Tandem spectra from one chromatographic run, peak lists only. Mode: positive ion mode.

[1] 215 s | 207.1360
mz:207.1359 ab:100.0
mz:204.0964 ab:4.7
mz:200.9568 ab:4.3
mz:165.1271 ab:4.9
mz:165.1136 ab:11.6
mz:96.9672 ab:3.7
mz:75.9394 ab:3.5

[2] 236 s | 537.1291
mz:537.1277 ab:100.0
mz:509.1334 ab:16.2
mz:491.1230 ab:10.2
mz:381.0862 ab:12.9
mz:329.0539 ab:11.9
mz:311.0446 ab:18.0
mz:281.1108 ab:5.5
mz:278.1147 ab:5.3
mz:259.9465 ab:4.8
mz:259.0124 ab:9.1
mz:245.7376 ab:5.7
mz:241.0009 ab:13.3
mz:188.0589 ab:5.1
mz:163.0273 ab:5.8

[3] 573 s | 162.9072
mz:123.0794 ab:35.7
mz:122.0715 ab:35.1
mz:105.0336 ab:67.2
mz:80.9481 ab:100.0

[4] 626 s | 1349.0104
mz:818.6189 ab:3.8
mz:650.3713 ab:3.2
mz:554.3927 ab:49.8
mz:553.3905 ab:100.0
mz:314.1852 ab:23.5
mz:313.1810 ab:98.6
mz:146.0868 ab:2.6
mz:120.9445 ab:2.9
mz:91.9062 ab:5.1
mz:91.9011 ab:3.8

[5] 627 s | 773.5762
mz:773.5750 ab:78.3
mz:495.2761 ab:100.0
mz:494.5618 ab:3.4
mz:494.2690 ab:11.3
mz:466.2393 ab:6.1
mz:407.2246 ab:7.0
mz:313.8051 ab:3.1
mz:113.0008 ab:2.8
mz:94.0637 ab:2.9

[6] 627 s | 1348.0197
mz:1034.4716 ab:6.5
mz:856.1639 ab:6.7
mz:643.4398 ab:7.0
mz:554.3917 ab:59.2
mz:553.3906 ab:100.0
mz:462.7313 ab:6.9
mz:314.1847 ab:20.0
mz:313.1808 ab:99.7
mz:229.7885 ab:6.8
mz:91.9060 ab:8.6
mz:78.0653 ab:5.9

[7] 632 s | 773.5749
mz:773.5734 ab:71.2
mz:676.2573 ab:3.2
mz:495.2759 ab:100.0
mz:494.2692 ab:10.4
mz:407.2249 ab:6.3
mz:341.2094 ab:3.4
mz:112.0609 ab:2.9
mz:111.0999 ab:2.9

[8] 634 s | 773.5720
mz:773.5732 ab:76.6
mz:598.6302 ab:3.3
mz:562.7264 ab:3.1
mz:495.2765 ab:100.0
mz:494.2650 ab:10.6
mz:466.2340 ab:3.8
mz:421.2424 ab:4.3
mz:407.2248 ab:6.9
mz:341.2114 ab:3.5
mz:279.1646 ab:2.9
mz:91.9055 ab:4.9

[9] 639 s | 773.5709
mz:773.5752 ab:90.9
mz:647.6140 ab:3.7
mz:613.3920 ab:5.0
mz:495.2758 ab:100.0
mz:494.2690 ab:14.0
mz:421.2390 ab:5.5
mz:407.2246 ab:9.1
mz:367.7377 ab:4.1
mz:341.2095 ab:6.6
mz:308.7876 ab:3.3
mz:124.9424 ab:3.2

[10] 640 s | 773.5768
mz:773.5753 ab:100.0
mz:495.2761 ab:100.0
mz:495.2205 ab:3.1
mz:494.2669 ab:15.7
mz:466.2407 ab:4.1
mz:407.2212 ab:5.2
mz:341.2080 ab:7.2
mz:95.0858 ab:3.3

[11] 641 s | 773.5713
mz:773.5752 ab:87.7
mz:537.6277 ab:3.2
mz:495.2759 ab:100.0
mz:494.2717 ab:17.2
mz:407.2232 ab:5.7
mz:341.2089 ab:5.1
mz:289.6915 ab:3.3

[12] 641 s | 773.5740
mz:773.5756 ab:85.1
mz:624.0937 ab:3.4
mz:568.4651 ab:3.0
mz:495.2758 ab:100.0
mz:494.2686 ab:11.5
mz:421.2387 ab:5.3
mz:407.2238 ab:5.5
mz:350.7171 ab:3.6
mz:341.2100 ab:7.0
mz:226.7487 ab:3.1
mz:223.2099 ab:3.2
mz:165.1054 ab:2.9
mz:92.1251 ab:3.1
mz:78.0808 ab:2.5

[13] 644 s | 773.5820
mz:773.5771 ab:86.9
mz:576.7291 ab:3.2
mz:495.2755 ab:100.0
mz:494.2693 ab:10.6
mz:466.2397 ab:5.3
mz:407.2249 ab:7.1
mz:393.2056 ab:4.2
mz:373.2359 ab:3.4
mz:341.2086 ab:7.7
mz:248.7324 ab:3.2
mz:155.0032 ab:3.0
mz:121.1036 ab:3.9
mz:114.8580 ab:2.9

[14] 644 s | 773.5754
mz:773.5768 ab:92.9
mz:761.0247 ab:3.4
mz:495.2760 ab:100.0
mz:494.2674 ab:13.4
mz:466.2383 ab:5.2
mz:422.2490 ab:3.3
mz:421.2409 ab:4.6
mz:407.2234 ab:5.9
mz:353.1668 ab:3.2
mz:348.8752 ab:3.4
mz:341.2094 ab:10.2
mz:299.0626 ab:3.7
mz:214.8837 ab:2.9
mz:135.8209 ab:3.1

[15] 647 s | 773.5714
mz:773.5778 ab:90.9
mz:602.0653 ab:3.1
mz:495.2754 ab:100.0
mz:494.2658 ab:12.7
mz:466.2355 ab:5.0
mz:407.2262 ab:3.5
mz:373.2313 ab:3.6
mz:341.2083 ab:7.0
mz:252.1811 ab:3.2
mz:249.8325 ab:3.0
mz:195.0685 ab:2.6
mz:174.9746 ab:2.7

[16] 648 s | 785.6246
mz:785.6268 ab:100.0
mz:717.6049 ab:6.6
mz:688.1718 ab:3.2
mz:654.3835 ab:3.8
mz:557.4163 ab:19.4
mz:410.8384 ab:3.8
mz:291.1929 ab:22.5
mz:212.2088 ab:2.8
mz:183.0307 ab:3.2
mz:169.9084 ab:3.2
mz:109.1010 ab:3.2
mz:90.0410 ab:2.7

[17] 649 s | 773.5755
mz:773.5751 ab:100.0
mz:495.2756 ab:94.5
mz:495.2228 ab:2.0
mz:494.2692 ab:12.1
mz:477.2720 ab:3.7
mz:421.2409 ab:5.0
mz:341.2094 ab:11.1
mz:239.2778 ab:3.4
mz:107.9744 ab:3.8
mz:98.0118 ab:2.9
mz:91.9043 ab:6.0
mz:91.0568 ab:2.9
mz:77.0510 ab:3.3

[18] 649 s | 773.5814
mz:773.5761 ab:88.6
mz:495.2758 ab:100.0
mz:494.2679 ab:11.2
mz:466.2359 ab:6.1
mz:460.2715 ab:3.4
mz:407.2239 ab:3.8
mz:343.6995 ab:2.9
mz:341.2085 ab:9.2
mz:318.9193 ab:2.9
mz:302.9485 ab:2.9
mz:122.0862 ab:3.1
mz:107.9517 ab:2.8
mz:91.9044 ab:6.7

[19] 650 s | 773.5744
mz:773.5782 ab:91.9
mz:541.2045 ab:3.2
mz:495.2750 ab:100.0
mz:494.2692 ab:11.6
mz:407.2217 ab:3.9
mz:376.6962 ab:3.3
mz:341.2098 ab:14.4
mz:289.0902 ab:3.3
mz:242.2661 ab:3.0
mz:91.9057 ab:4.2

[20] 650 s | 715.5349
mz:715.5315 ab:100.0
mz:671.5884 ab:7.3
mz:643.1750 ab:2.8
mz:363.2930 ab:3.1
mz:349.1988 ab:99.6
mz:347.1831 ab:5.3
mz:319.1523 ab:11.5
mz:136.0718 ab:2.5
mz:121.1005 ab:2.7
mz:95.0856 ab:3.1

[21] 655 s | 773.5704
mz:773.5736 ab:96.1
mz:495.2755 ab:100.0
mz:494.2681 ab:12.1
mz:407.2246 ab:4.2
mz:351.9719 ab:3.3
mz:341.2094 ab:10.6
mz:340.0656 ab:2.8
mz:333.3262 ab:2.9
mz:207.9743 ab:3.7
mz:193.8001 ab:3.0
mz:85.1012 ab:2.9

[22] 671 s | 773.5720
mz:773.5728 ab:80.3
mz:495.2758 ab:100.0
mz:494.2678 ab:11.1
mz:473.8394 ab:2.7
mz:466.2350 ab:3.6
mz:421.2375 ab:3.3
mz:407.2206 ab:4.5
mz:393.2055 ab:4.1
mz:341.2095 ab:3.3
mz:137.0099 ab:2.5

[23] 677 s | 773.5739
mz:773.5722 ab:72.5
mz:495.2755 ab:100.0
mz:494.2675 ab:11.4
mz:466.2325 ab:3.4
mz:407.2225 ab:6.2
mz:373.2330 ab:3.4
mz:313.3155 ab:2.8
mz:161.1095 ab:2.7
mz:108.0367 ab:2.6
mz:105.9024 ab:2.4
mz:95.0854 ab:2.5

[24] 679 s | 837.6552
mz:837.6581 ab:100.0
mz:769.6263 ab:4.1
mz:668.8145 ab:3.5
mz:583.4344 ab:29.8
mz:291.7231 ab:3.1
mz:291.1933 ab:31.6
mz:281.2383 ab:3.1
mz:140.1466 ab:3.1
mz:135.1162 ab:5.0
mz:132.9727 ab:3.8
mz:81.0699 ab:3.6

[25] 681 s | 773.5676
mz:773.5745 ab:100.0
mz:504.9035 ab:3.4
mz:495.2758 ab:99.9
mz:494.2681 ab:13.9
mz:466.2357 ab:3.5
mz:421.2357 ab:4.2
mz:407.2242 ab:6.2
mz:393.2093 ab:3.6
mz:341.2078 ab:4.2
mz:123.0617 ab:3.2
mz:91.9426 ab:2.8
mz:91.9038 ab:8.4

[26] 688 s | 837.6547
mz:837.6586 ab:100.0
mz:583.4335 ab:21.5
mz:303.0081 ab:3.6
mz:291.1932 ab:27.3
mz:215.2519 ab:3.3
mz:150.1198 ab:3.6
mz:135.1163 ab:4.7
mz:125.0960 ab:3.5

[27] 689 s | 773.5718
mz:773.5753 ab:90.0
mz:495.2756 ab:100.0
mz:494.2710 ab:14.3
mz:477.3409 ab:3.5
mz:466.2379 ab:5.8
mz:421.2344 ab:4.1
mz:407.2260 ab:5.9
mz:390.9896 ab:3.0
mz:369.7919 ab:3.0
mz:221.1076 ab:2.6
mz:128.8534 ab:2.7
mz:124.0532 ab:2.5
mz:109.0650 ab:2.8
mz:91.9039 ab:3.9
mz:89.0898 ab:2.9
mz:87.0942 ab:2.8
mz:85.0182 ab:2.3

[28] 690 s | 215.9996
mz:175.0344 ab:4.5
mz:173.9886 ab:60.9
mz:171.1832 ab:2.5
mz:128.1434 ab:3.9
mz:121.1017 ab:2.1
mz:111.1176 ab:2.1
mz:87.9771 ab:100.0

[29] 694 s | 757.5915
mz:757.5896 ab:100.0
mz:679.6528 ab:3.7
mz:613.4767 ab:4.9
mz:553.4919 ab:6.4
mz:501.3563 ab:5.2
mz:467.4024 ab:3.9
mz:439.1046 ab:3.5
mz:385.2669 ab:3.3
mz:377.2299 ab:18.9
mz:319.2240 ab:7.3
mz:291.1939 ab:12.1
mz:95.0863 ab:4.1
mz:91.9052 ab:6.0

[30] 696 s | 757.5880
mz:757.5925 ab:100.0
mz:710.0839 ab:3.1
mz:659.8665 ab:2.9
mz:613.4769 ab:3.2
mz:585.4509 ab:8.6
mz:576.0897 ab:2.8
mz:501.3558 ab:8.6
mz:382.3605 ab:3.0
mz:377.2303 ab:13.3
mz:319.2237 ab:5.5
mz:291.1935 ab:13.5
mz:211.7694 ab:2.6
mz:210.0940 ab:2.8
mz:155.1062 ab:2.9
mz:91.9051 ab:3.4

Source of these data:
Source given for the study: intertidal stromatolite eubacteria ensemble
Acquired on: Q Exactive
Preparation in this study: Stromatolite extracts and Combiflash C18 fractions analysed by LC-MS/MS on a Q Exactive.
This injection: setting: intertidal pool
Title: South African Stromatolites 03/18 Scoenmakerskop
